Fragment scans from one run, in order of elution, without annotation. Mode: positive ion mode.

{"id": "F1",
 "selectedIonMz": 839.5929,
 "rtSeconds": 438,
 "mz_array": [89.0625,133.0888,177.1161,835.6422,836.6404,837.5762,839.5933],
 "intensity_array": [1,1,1,1,1,2,100]}

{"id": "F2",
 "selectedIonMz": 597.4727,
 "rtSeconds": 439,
 "mz_array": [71.0883,85.1041,89.0626,90.0666,99.1197,107.0693,111.1194,113.1344,117.0948,127.1516,133.0890,134.0937,177.1171,221.1437,233.0819,362.2411,381.1063,415.2624,428.2836,428.7798,594.4167,595.3947],
 "intensity_array": [5,18,76,5,6,4,7,5,9,5,100,6,49,8,5,9,7,5,8,7,4,25]}

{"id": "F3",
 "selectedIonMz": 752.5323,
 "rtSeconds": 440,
 "mz_array": [751.5302,752.5334],
 "intensity_array": [100,40]}

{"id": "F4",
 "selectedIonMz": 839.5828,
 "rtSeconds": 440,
 "mz_array": [89.0615,133.0884,177.1151,835.6376,836.6304,837.5712,839.5837],
 "intensity_array": [1,1,1,1,1,2,100]}

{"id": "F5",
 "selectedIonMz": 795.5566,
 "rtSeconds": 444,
 "mz_array": [133.0878,795.5577],
 "intensity_array": [1,100]}

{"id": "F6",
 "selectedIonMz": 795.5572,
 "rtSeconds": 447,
 "mz_array": [133.0877,795.5574],
 "intensity_array": [1,100]}

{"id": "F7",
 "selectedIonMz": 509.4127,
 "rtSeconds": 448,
 "mz_array": [71.0884,85.1034,89.0615,107.0720,111.1195,113.1347,133.0875,134.0914,177.1154,178.1171,183.2127,239.1535,274.1827,283.1795,296.1977,296.7002,318.2100,327.2064,328.2076,340.2244,341.3106,465.3887],
 "intensity_array": [8,21,89,6,4,5,100,7,25,4,6,4,5,6,56,19,4,8,5,5,5,4]}

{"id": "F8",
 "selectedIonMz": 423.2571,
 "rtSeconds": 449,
 "mz_array": [134.9861,152.9970,162.9815,180.9923,181.9954,199.0029,237.0559],
 "intensity_array": [10,42,33,100,4,17,5]}

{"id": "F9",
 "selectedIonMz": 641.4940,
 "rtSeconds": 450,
 "mz_array": [71.0877,85.1036,89.0613,99.1195,113.1345,117.0931,127.1501,131.0727,133.0879,134.0915,177.1144,178.1180,183.2134,221.1413,227.2422,315.2947,325.2033,337.1098,428.2783,428.7789,429.2837,459.2874],
 "intensity_array": [6,13,65,4,5,8,7,5,100,7,41,5,16,7,5,4,7,6,50,24,8,4]}

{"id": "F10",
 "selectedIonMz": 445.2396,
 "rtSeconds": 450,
 "mz_array": [179.0703,259.0386,315.1013,333.1122,389.1761,443.3415,445.2393],
 "intensity_array": [3,3,4,2,5,100,11]}

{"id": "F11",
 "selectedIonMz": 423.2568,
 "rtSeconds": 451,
 "mz_array": [134.9861,152.9969,162.9813,180.9921,181.9954,199.0028,237.0555],
 "intensity_array": [11,48,36,100,5,17,4]}

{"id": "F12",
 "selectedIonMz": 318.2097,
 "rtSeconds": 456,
 "mz_array": [105.0357,106.0398,139.0547,149.0618,150.0640,161.0657,163.0292,181.0404,183.0805,189.0456,205.0930,207.0561,208.0607,225.0678,227.1063,233.0728,251.0826,252.0857,277.0991,295.1120,296.1950,318.2103],
 "intensity_array": [12,5,5,27,23,20,15,14,22,14,16,28,6,10,19,27,43,6,31,5,7,100]}

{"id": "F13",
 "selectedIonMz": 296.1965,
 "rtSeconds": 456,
 "mz_array": [119.0035,135.0499,137.0118,139.0542,145.0184,148.0582,161.0660,163.0298,181.0401,183.0788,189.0454,205.0932,207.0562,208.0610,225.0674,233.0722,251.0828,252.0866,274.1840,275.1933,277.0984,296.1956],
 "intensity_array": [6,4,6,3,11,5,33,31,30,32,20,25,50,6,13,33,57,5,11,5,30,100]}

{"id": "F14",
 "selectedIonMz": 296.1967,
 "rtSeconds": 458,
 "mz_array": [126.0447,137.0133,139.0550,145.0170,148.0584,161.0667,163.0310,181.0403,183.0804,189.0441,205.0937,207.0560,208.0550,225.0673,233.0723,234.0756,251.0829,252.0845,274.1824,277.1001,278.1016,296.1979],
 "intensity_array": [7,6,9,12,8,41,27,36,43,18,38,59,5,22,36,7,71,6,18,47,6,100]}

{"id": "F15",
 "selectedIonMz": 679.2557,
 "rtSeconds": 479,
 "mz_array": [133.0879,337.1072,338.1121,365.1389,366.1427,367.1465,367.1975,368.2002,677.4886],
 "intensity_array": [2,51,10,100,25,2,14,2,30]}

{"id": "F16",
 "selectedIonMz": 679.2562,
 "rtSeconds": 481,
 "mz_array": [337.1076,338.1108,365.1389,366.1431,367.1430,367.1969,677.4885],
 "intensity_array": [45,11,100,24,4,4,59]}

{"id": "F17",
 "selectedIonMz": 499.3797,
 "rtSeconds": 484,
 "mz_array": [89.0608,133.0863,184.0728,261.1081,440.2036,496.2658,497.2619,497.3622,499.3779],
 "intensity_array": [4,5,3,2,2,9,2,29,100]}

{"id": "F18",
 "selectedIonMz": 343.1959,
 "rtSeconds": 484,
 "mz_array": [95.0526,105.0339,106.0367,163.0769,164.0798,324.3651,343.1964],
 "intensity_array": [4,90,6,100,6,3,31]}

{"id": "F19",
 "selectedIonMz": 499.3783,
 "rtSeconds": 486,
 "mz_array": [89.0616,133.0886,337.2110,366.2034,385.1503,386.1522,440.2003,441.1666,441.2151,442.2136,496.2638,496.3492,497.2766,497.3639,499.3785],
 "intensity_array": [3,3,2,3,8,3,3,3,34,5,4,3,66,43,100]}

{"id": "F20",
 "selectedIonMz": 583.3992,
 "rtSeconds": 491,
 "mz_array": [117.0934,175.1320,177.1090,267.1628,331.2081,337.1096,389.2583,447.3014,562.3890,563.3864,580.3405,580.3875,580.8523,580.8960,581.4000,583.3985],
 "intensity_array": [2,2,1,2,2,2,2,3,3,3,2,3,1,2,2,100]}

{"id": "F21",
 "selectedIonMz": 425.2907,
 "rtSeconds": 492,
 "mz_array": [152.9950,162.9801,180.9897,198.9997,425.2915],
 "intensity_array": [11,9,30,4,100]}

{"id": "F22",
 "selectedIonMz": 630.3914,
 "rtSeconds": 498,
 "mz_array": [85.1007,125.0020,147.1197,169.0252,279.0634,323.0848,337.1045,339.2528,367.1152,401.2877,402.2943,437.2332,445.3167,454.8011,455.1676,463.2437,489.3433,499.1962,507.2683,627.4268,628.4153,630.3898],
 "intensity_array": [4,5,3,4,5,13,3,3,11,9,4,3,9,3,4,5,9,3,3,7,3,100]}

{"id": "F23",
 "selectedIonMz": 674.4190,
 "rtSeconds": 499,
 "mz_array": [125.0017,133.0842,141.1646,163.0754,177.1160,213.0523,323.0909,337.1074,365.1383,367.1149,369.2117,401.2887,411.1345,427.3101,445.3145,489.3427,533.3737,577.3998,587.2520,671.4675,672.3956,674.4144],
 "intensity_array": [5,9,4,4,5,4,5,50,89,9,9,5,4,4,7,7,4,6,4,8,4,100]}

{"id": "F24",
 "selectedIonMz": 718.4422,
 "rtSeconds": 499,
 "mz_array": [125.0012,169.0252,177.1102,213.0538,337.1121,367.1136,411.1406,445.3114,455.1660,471.3383,489.3437,533.3709,577.4020,621.4244,685.9117,707.4441,707.9539,715.4376,715.4792,716.4764,718.4441],
 "intensity_array": [4,6,5,9,9,8,5,3,5,5,4,6,5,6,5,4,4,9,10,9,100]}

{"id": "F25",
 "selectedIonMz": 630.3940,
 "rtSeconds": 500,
 "mz_array": [85.1022,125.0013,169.0246,257.0795,279.0612,323.0900,339.2531,357.2658,367.1145,383.2800,401.2884,411.1426,445.3145,455.1702,489.3431,499.1941,577.3870,587.2572,597.3531,627.3769,627.4430,630.3894],
 "intensity_array": [5,8,3,3,3,11,5,3,10,6,9,5,9,4,8,4,3,4,3,3,7,100]}

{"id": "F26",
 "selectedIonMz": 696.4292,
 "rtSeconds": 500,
 "mz_array": [89.0605,125.0023,133.0884,169.0254,323.0851,411.1397,445.3186,455.1696,489.3438,499.1981,507.2843,533.3713,577.3983,603.4125,639.3492,663.8929,683.3931,685.4344,693.3734,693.4774,693.9668,696.4311],
 "intensity_array": [5,4,4,4,5,5,5,5,5,6,4,5,4,9,4,5,4,4,5,6,4,100]}

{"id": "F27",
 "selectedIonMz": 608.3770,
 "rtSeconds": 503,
 "mz_array": [89.0584,117.0909,125.0008,133.0861,169.0281,175.1311,233.1756,283.2641,323.0860,339.2546,367.1113,383.2733,401.2898,411.1407,427.3054,445.3167,455.1746,489.3391,505.3424,533.3668,605.3801,608.3752],
 "intensity_array": [4,7,6,8,4,4,4,4,5,4,11,4,8,5,5,8,6,8,4,5,3,100]}

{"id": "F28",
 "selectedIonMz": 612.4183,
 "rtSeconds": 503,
 "mz_array": [89.0615,117.0912,124.9995,175.1338,180.9938,209.0583,265.1215,283.2632,317.1770,331.2134,367.1159,389.1703,389.2478,445.3190,447.2949,505.3344,563.3780,608.8737,609.3773,609.8843,610.3481,612.4190],
 "intensity_array": [3,3,1,2,1,2,1,1,1,1,2,1,1,1,2,2,1,8,11,3,3,100]}

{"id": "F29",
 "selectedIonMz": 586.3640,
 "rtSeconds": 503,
 "mz_array": [117.0916,125.0002,169.0266,209.0571,323.0852,337.1071,339.2562,357.2624,367.1114,401.2895,411.1386,419.2268,445.3162,455.1580,489.3394,490.3504,499.2039,507.2812,533.3616,577.3887,584.4227,586.3629],
 "intensity_array": [5,6,5,6,10,3,3,5,4,7,5,3,12,3,5,4,3,3,8,4,4,100]}

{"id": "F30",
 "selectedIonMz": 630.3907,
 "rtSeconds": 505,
 "mz_array": [125.0006,133.0876,169.0255,331.2155,367.1148,401.2858,411.1374,445.3155,455.1648,489.3406,499.1954,507.2712,533.3692,551.3004,559.3867,577.3939,587.2413,595.3307,603.4159,621.4252,627.4246,630.3888],
 "intensity_array": [5,4,4,3,7,3,4,8,5,8,5,3,9,5,3,7,4,3,3,5,3,100]}

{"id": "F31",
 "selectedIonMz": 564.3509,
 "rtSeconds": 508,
 "mz_array": [85.1019,125.0010,133.0873,165.0895,207.0989,207.1371,249.1469,251.1276,323.0889,357.2617,367.1150,401.2878,411.1444,427.3090,445.3192,455.1673,489.3407,499.1934,533.3708,543.2153,561.4188,564.3492],
 "intensity_array": [7,8,4,5,4,14,6,8,12,5,11,11,6,4,13,6,8,7,11,6,4,100]}

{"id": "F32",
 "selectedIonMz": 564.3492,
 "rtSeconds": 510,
 "mz_array": [89.0593,101.0595,125.0001,165.0902,207.1014,207.1360,323.0878,367.1142,401.2884,411.1428,445.3116,455.1662,471.3305,489.3381,499.1912,515.3623,533.3699,534.3690,543.2176,559.3867,562.3741,564.3497],
 "intensity_array": [5,6,9,8,7,21,10,12,6,11,19,6,6,11,9,6,7,6,7,8,10,100]}

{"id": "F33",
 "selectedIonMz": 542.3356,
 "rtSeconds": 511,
 "mz_array": [124.9986,169.0243,323.0865,357.2663,367.1152,401.2881,411.1417,427.3028,445.3185,446.3209,455.1704,471.3335,481.2563,489.3413,490.3479,499.2042,515.3519,533.3686,534.3729,539.3619,540.3584,542.3334],
 "intensity_array": [10,7,11,8,13,13,14,7,9,6,12,6,6,17,5,5,9,19,9,6,12,100]}

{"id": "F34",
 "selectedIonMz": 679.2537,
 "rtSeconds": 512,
 "mz_array": [309.2794,337.1054,338.1097,365.0682,365.1375,366.1402,367.1440,399.2421,675.9230,676.4280,676.4996,677.4318,677.5089],
 "intensity_array": [3,70,18,2,100,23,3,7,3,2,3,3,2]}

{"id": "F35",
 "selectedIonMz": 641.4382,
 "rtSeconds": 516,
 "mz_array": [117.0893,133.0868,157.1192,175.1376,186.1246,233.1753,244.1686,325.1974,331.2036,337.1033,389.2511,447.2421,447.2910,505.3314,563.3792,564.3738,621.4207,637.8880,638.3989,638.9540,639.4189,641.4391],
 "intensity_array": [2,1,1,2,1,3,1,4,1,2,1,1,2,2,1,1,2,1,2,1,2,100]}

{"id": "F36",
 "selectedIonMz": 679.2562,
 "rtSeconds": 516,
 "mz_array": [337.1058,338.1090,365.1371,366.1413,367.1451,677.4444],
 "intensity_array": [51,11,100,21,3,3]}

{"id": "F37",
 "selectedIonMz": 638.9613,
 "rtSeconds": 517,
 "mz_array": [117.0911,157.1214,175.1319,186.1246,233.1761,313.1977,325.2033,326.2043,331.2083,337.1070,339.2155,367.1131,389.2546,429.2798,447.2907,505.3440,545.3702,563.3845,635.4214,636.4238,637.3408,637.3980],
 "intensity_array": [61,48,57,38,22,24,33,15,15,53,14,16,28,15,52,40,19,15,20,24,17,100]}

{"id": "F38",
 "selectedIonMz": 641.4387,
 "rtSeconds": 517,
 "mz_array": [117.0912,157.1043,157.1229,169.0256,175.1331,177.1160,233.1787,313.1971,325.2001,337.1055,338.1112,371.2415,389.2462,447.2905,505.3327,506.3391,563.3790,564.3787,621.4253,638.4352,639.4249,641.4398],
 "intensity_array": [3,1,1,1,2,1,1,1,2,4,1,1,2,2,2,1,1,1,2,2,1,100]}

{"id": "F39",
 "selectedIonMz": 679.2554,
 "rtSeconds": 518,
 "mz_array": [337.1057,338.1085,365.1373,366.1399,367.1444,677.4571],
 "intensity_array": [45,9,100,23,5,3]}

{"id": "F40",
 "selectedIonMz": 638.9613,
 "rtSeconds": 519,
 "mz_array": [87.0451,99.0811,108.0874,117.0914,157.1073,175.1322,233.1742,313.1976,325.1996,331.2103,337.1054,338.1147,389.2498,415.3080,447.2955,505.3267,563.3737,621.4136,635.4338,635.4835,635.9526,637.3987],
 "intensity_array": [12,23,16,66,39,36,37,33,57,23,47,24,39,14,29,30,18,16,20,13,12,100]}

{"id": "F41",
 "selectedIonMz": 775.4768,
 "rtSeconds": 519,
 "mz_array": [85.1035,89.0607,177.1116,183.2107,184.0748,185.0779,273.2448,337.1082,459.2720,465.2389,773.5117,773.5534,773.9632,775.4754],
 "intensity_array": [2,2,1,1,6,1,1,2,1,2,2,3,2,100]}

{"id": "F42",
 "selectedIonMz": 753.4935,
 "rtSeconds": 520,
 "mz_array": [323.0899,324.0894,337.1048,357.2657,367.1170,401.2882,402.2940,437.2314,445.3167,463.2402,481.2612,507.2706,750.5336,751.4465,751.5405,753.4932],
 "intensity_array": [9,4,7,3,3,10,4,2,3,3,2,2,3,3,5,100]}

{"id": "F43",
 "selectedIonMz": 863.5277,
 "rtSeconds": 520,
 "mz_array": [133.0851,141.1635,177.1152,185.1909,229.2189,275.0916,319.1190,337.1053,551.3219,552.3260,861.5381,861.5995,863.5280],
 "intensity_array": [2,1,1,1,2,1,1,2,7,2,1,1,100]}

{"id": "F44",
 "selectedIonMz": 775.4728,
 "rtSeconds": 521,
 "mz_array": [141.1669,169.0268,184.0741,273.2464,465.2359,772.5348,773.5067,773.5515,773.9344,775.4757],
 "intensity_array": [1,1,4,1,2,2,1,2,1,100]}

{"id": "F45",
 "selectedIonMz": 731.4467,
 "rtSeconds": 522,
 "mz_array": [231.0623,337.1064,415.2523,421.2336,449.2819,467.2949,729.4276,729.4981,731.4485],
 "intensity_array": [1,3,1,3,2,3,2,3,100]}

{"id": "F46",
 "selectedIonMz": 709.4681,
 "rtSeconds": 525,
 "mz_array": [279.0598,323.0865,337.1072,357.2634,365.1370,366.1393,367.1432,401.2885,419.2213,437.2311,543.4507,544.4559,706.4346,707.3241,707.4047,707.5007,707.9310,709.4677],
 "intensity_array": [3,6,9,12,100,21,3,9,3,3,4,4,3,2,12,7,3,99]}

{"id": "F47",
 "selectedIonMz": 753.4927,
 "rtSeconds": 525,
 "mz_array": [279.0602,323.0849,337.1071,357.2619,367.1154,401.2857,402.2931,445.3135,570.4694,571.4766,750.4305,750.5199,751.5110,753.4940],
 "intensity_array": [3,6,11,4,5,12,3,3,5,3,2,2,8,100]}

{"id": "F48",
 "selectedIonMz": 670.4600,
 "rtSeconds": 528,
 "mz_array": [117.0912,157.1053,175.1334,233.1787,313.1997,331.2036,337.1128,365.1340,389.2512,390.2563,447.2938,505.3401,563.3863,621.4301,622.4271,631.1697,632.1684,667.4434,667.5125,668.4418,668.5196,670.4622],
 "intensity_array": [2,1,3,2,1,1,1,1,2,1,2,2,2,1,2,1,1,3,4,1,1,100]}

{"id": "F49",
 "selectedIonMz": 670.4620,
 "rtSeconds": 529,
 "mz_array": [87.0438,117.0914,157.1063,175.1333,186.1243,215.1466,233.1759,255.1575,313.1976,331.2103,365.1343,371.2442,389.2509,390.2566,447.2949,505.3382,563.3784,621.4244,667.3787,667.5099,668.5082,670.4619],
 "intensity_array": [1,3,1,2,1,1,1,1,1,1,1,1,1,1,3,3,1,2,1,2,1,100]}

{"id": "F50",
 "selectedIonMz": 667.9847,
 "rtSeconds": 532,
 "mz_array": [117.0915,157.1013,157.1216,175.1341,186.1248,215.1447,233.1777,313.2003,313.2371,331.2100,337.1049,357.2613,365.1413,389.2523,447.2989,448.3029,505.3447,563.3796,621.4191,622.4326,665.4416,666.4442],
 "intensity_array": [40,16,14,43,19,20,17,17,17,15,17,25,14,30,32,15,29,18,17,15,100,58]}

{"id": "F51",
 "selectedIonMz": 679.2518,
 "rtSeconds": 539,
 "mz_array": [337.1044,338.1092,365.1356,366.1383,367.1444],
 "intensity_array": [47,8,100,20,2]}

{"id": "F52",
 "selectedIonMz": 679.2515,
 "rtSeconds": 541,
 "mz_array": [87.0440,99.0816,108.0871,115.0773,117.0898,157.1216,175.1332,337.1036,338.1067,365.1352,366.1394,367.1433],
 "intensity_array": [3,2,3,2,5,3,5,50,9,100,19,2]}

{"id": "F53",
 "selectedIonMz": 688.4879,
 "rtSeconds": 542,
 "mz_array": [115.0759,117.0910,157.1038,157.1233,175.1331,184.0724,186.1210,233.1731,313.1972,331.2075,371.2400,389.2489,390.2545,447.2936,448.2946,505.3370,506.3401,563.3737,564.3819,621.4243,679.4583,686.4553],
 "intensity_array": [23,100,14,17,44,15,14,32,19,15,16,49,11,61,20,49,13,29,11,32,25,16]}

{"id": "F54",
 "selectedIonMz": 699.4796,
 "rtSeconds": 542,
 "mz_array": [81.0326,99.0802,117.0909,157.1056,175.1330,186.1232,215.1432,233.1726,313.2009,331.2100,371.2389,389.2510,447.2930,448.2973,505.3333,563.3788,564.3768,621.4181,622.4202,679.4614,696.4706,699.4788],
 "intensity_array": [1,1,4,2,3,1,1,1,2,1,1,2,3,1,2,3,1,3,1,2,1,100]}

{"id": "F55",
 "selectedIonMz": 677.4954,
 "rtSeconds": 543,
 "mz_array": [87.0446,99.0803,108.0864,115.0746,117.0914,137.1077,157.1221,175.1318,233.1743,337.1047,338.1064,365.0623,365.1354,366.1389],
 "intensity_array": [6,3,8,3,9,3,6,9,3,49,10,2,100,20]}

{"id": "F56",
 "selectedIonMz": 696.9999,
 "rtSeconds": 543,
 "mz_array": [87.0441,115.0758,117.0903,157.1043,157.1206,175.1329,186.1246,215.1434,233.1747,255.1552,313.2007,331.2111,389.2515,447.2926,505.3352,506.3402,563.3759,621.4186,622.4183,679.4613,693.4538,694.4656],
 "intensity_array": [16,13,100,20,19,51,27,12,48,14,20,30,50,49,38,15,40,36,12,23,26,14]}

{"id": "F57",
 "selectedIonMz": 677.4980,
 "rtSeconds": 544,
 "mz_array": [87.0438,99.0803,108.0860,115.0744,117.0907,137.1063,157.1221,175.1316,233.1762,337.1047,338.1066,365.1355,366.1391],
 "intensity_array": [4,3,6,4,9,2,5,5,2,47,8,100,18]}

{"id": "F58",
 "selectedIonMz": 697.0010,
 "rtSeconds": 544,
 "mz_array": [99.0800,115.0768,117.0911,157.1008,157.1227,175.1318,186.1230,233.1762,244.1640,255.1558,291.2137,313.1968,331.2115,389.2503,447.2927,505.3351,506.3471,563.3742,621.4232,679.4589,680.4664,693.4540],
 "intensity_array": [50,28,100,45,40,83,43,34,19,26,24,32,35,66,99,84,25,54,72,49,22,39]}

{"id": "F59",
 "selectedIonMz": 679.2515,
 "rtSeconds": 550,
 "mz_array": [337.1052,338.1079,365.1362,366.1394,367.1426],
 "intensity_array": [52,7,100,22,2]}

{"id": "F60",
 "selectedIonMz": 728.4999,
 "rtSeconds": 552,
 "mz_array": [99.0796,117.0908,157.1045,175.1324,186.1260,233.1751,313.1991,331.2108,371.2372,389.2513,447.2935,505.3253,506.3380,563.3821,564.3733,621.4200,679.4578,724.9711,725.4700,725.9719,726.4762,728.5008],
 "intensity_array": [1,2,2,2,1,1,1,1,1,2,3,2,1,2,1,1,2,6,7,1,1,100]}

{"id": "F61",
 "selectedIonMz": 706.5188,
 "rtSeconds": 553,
 "mz_array": [59.0494,79.0660,87.0444,99.0807,101.0963,108.0865,115.0757,117.0912,133.0843,137.1073,157.1218,175.1321,215.1666,233.1739,337.1037,365.1354,366.1384,651.3398,702.9578,703.4584,703.9557,704.5392],
 "intensity_array": [4,4,11,9,4,18,8,26,4,6,11,20,3,4,5,100,20,3,18,25,9,4]}

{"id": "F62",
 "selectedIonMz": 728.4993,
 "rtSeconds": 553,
 "mz_array": [99.0817,117.0911,157.1038,175.1322,186.1225,233.1737,313.1980,331.2096,371.2380,389.2503,390.2560,447.2926,505.3359,506.3376,563.3737,564.3871,621.4139,679.4558,724.9705,725.4763,725.9758,728.4996],
 "intensity_array": [1,3,2,3,2,1,1,1,1,3,1,3,3,1,2,1,3,1,3,2,1,100]}

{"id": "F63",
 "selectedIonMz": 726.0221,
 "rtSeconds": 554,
 "mz_array": [99.0805,117.0906,157.1034,157.1212,175.1324,186.1233,215.1445,233.1745,291.2128,313.2010,331.2091,371.2410,389.2468,390.2548,429.2805,447.2918,505.3349,563.3751,621.4179,679.4628,723.3886,724.4710],
 "intensity_array": [18,73,39,26,74,64,23,57,32,38,36,21,84,23,18,74,73,73,57,49,23,100]}

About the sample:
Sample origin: Homo sapiens
MS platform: maXis
Preparation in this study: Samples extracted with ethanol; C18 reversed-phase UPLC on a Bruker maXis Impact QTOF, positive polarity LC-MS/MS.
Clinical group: healthy late preterm infant
Method: C18 RP-UPLC maXis Impact positive mode
Material: feces
